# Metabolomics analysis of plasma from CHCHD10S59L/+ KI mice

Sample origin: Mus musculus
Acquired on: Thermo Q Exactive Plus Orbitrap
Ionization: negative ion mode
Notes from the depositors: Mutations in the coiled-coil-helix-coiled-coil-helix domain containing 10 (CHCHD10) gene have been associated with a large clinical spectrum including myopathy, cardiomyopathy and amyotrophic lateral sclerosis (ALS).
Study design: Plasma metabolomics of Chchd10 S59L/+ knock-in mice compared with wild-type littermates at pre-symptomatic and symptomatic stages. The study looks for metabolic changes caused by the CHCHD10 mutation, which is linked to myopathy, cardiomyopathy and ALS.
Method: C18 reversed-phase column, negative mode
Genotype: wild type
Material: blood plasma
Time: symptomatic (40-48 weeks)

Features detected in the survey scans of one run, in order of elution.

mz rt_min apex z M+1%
482.790 0.02 9.0e5 1 18
334.864 0.02 8.8e5 - -
408.789 0.02 7.7e5 - -
335.862 0.02 6.7e5 - -
554.720 0.02 6.0e5 - -
424.784 0.02 4.1e5 - -
280.869 0.02 2.2e5 - -
421.798 0.02 2.1e5 - -
164.835 0.14 1.7e5 - -
160.841 0.14 5.4e5 1 4
136.871 0.18 1.8e5 - -
99.925 0.25 4.8e5 - -
170.833 0.27 4.6e5 1 8
168.836 0.27 2.8e5 - -
113.925 0.30 2.6e5 - -
157.862 0.30 1.5e5 - -
290.854 0.31 2.9e5 - -
117.918 0.31 1.8e5 - -
173.926 0.34 5.8e5 - -
113.925 0.34 5.2e5 - -
306.860 0.34 1.7e5 - -
257.857 0.36 2.9e5 1 27
117.918 0.36 3.3e5 - -
156.894 0.37 3.0e5 - -
136.891 0.37 3.8e5 - -
162.893 0.38 4.6e5 - -
348.860 0.38 2.6e5 - -
199.851 0.39 1.7e5 - -
135.894 0.40 1.6e5 - -
164.895 0.43 2.2e5 - -
190.888 0.44 1.6e5 - -
116.914 0.44 2.8e5 - -
100.925 0.45 2.5e5 - -
118.932 0.47 4.4e5 - -
237.930 0.47 2.1e5 - -
160.892 0.47 3.4e5 - -
315.864 0.47 2.1e5 - -
305.968 0.47 1.7e5 - -
173.871 0.49 1.9e5 - -
158.892 0.49 1.8e5 - -
119.034 0.49 4.7e5 - -
311.834 0.50 2.4e5 - -
161.893 0.50 1.9e5 - -
179.936 0.51 5.9e5 - -
104.927 0.51 3.2e5 - -
159.893 0.51 3.1e5 - -
257.914 0.51 2.2e5 - -
192.928 0.51 4.8e5 - -
145.923 0.51 3.1e5 1 14
233.947 0.51 2.2e5 - -
224.861 0.52 1.8e5 - -
194.924 0.52 2.0e5 - -
329.839 0.52 1.7e5 - -
216.853 0.53 4.5e5 - -
189.850 0.53 4.5e5 - -
324.859 0.54 5.3e5 - -
146.923 0.54 2.7e5 - -
205.861 0.54 2.4e5 - -
259.856 0.54 4.5e5 - -
241.883 0.54 2.2e5 - -
200.858 0.54 2.2e5 - -
309.857 0.55 1.0e6 - -
239.903 0.55 7.9e5 - -
278.854 0.55 6.7e5 - -
311.852 0.55 4.1e5 - -
217.861 0.55 3.5e5 - -
92.928 0.55 3.2e5 - -
203.845 0.55 2.0e5 - -
378.779 0.55 9.1e5 - -
353.856 0.55 3.0e5 - -
187.850 0.56 1.7e5 - -
233.931 0.56 7.2e5 - -
342.825 0.56 3.2e5 - -
469.782 0.56 2.2e5 - -
285.909 0.57 3.1e5 - -
356.831 0.57 2.8e5 - -
251.822 0.57 2.6e5 - -
205.839 0.57 1.9e5 - -
205.936 0.57 5.1e5 - -
350.859 0.57 4.8e5 - -
413.792 0.57 1.9e5 - -
218.854 0.58 3.0e5 - -
191.846 0.58 1.8e5 1 24
262.851 0.58 4.7e5 - -
208.935 0.58 2.4e5 - -
376.784 0.59 1.9e5 - -
381.788 0.59 2.4e5 - -
395.781 0.60 1.9e5 - -
161.925 0.60 1.7e5 - -
163.941 0.61 5.9e5 - -
287.776 0.61 3.0e5 - -
103.039 0.61 1.8e5 - -
441.787 0.61 1.6e5 - -
233.856 0.61 3.6e5 - -
420.842 0.61 1.8e5 - -
379.778 0.61 1.5e5 - -
500.785 0.62 2.8e5 - -
347.837 0.63 2.9e5 1 19
482.812 0.63 5.3e5 1 15
114.987 0.63 4.2e5 - -
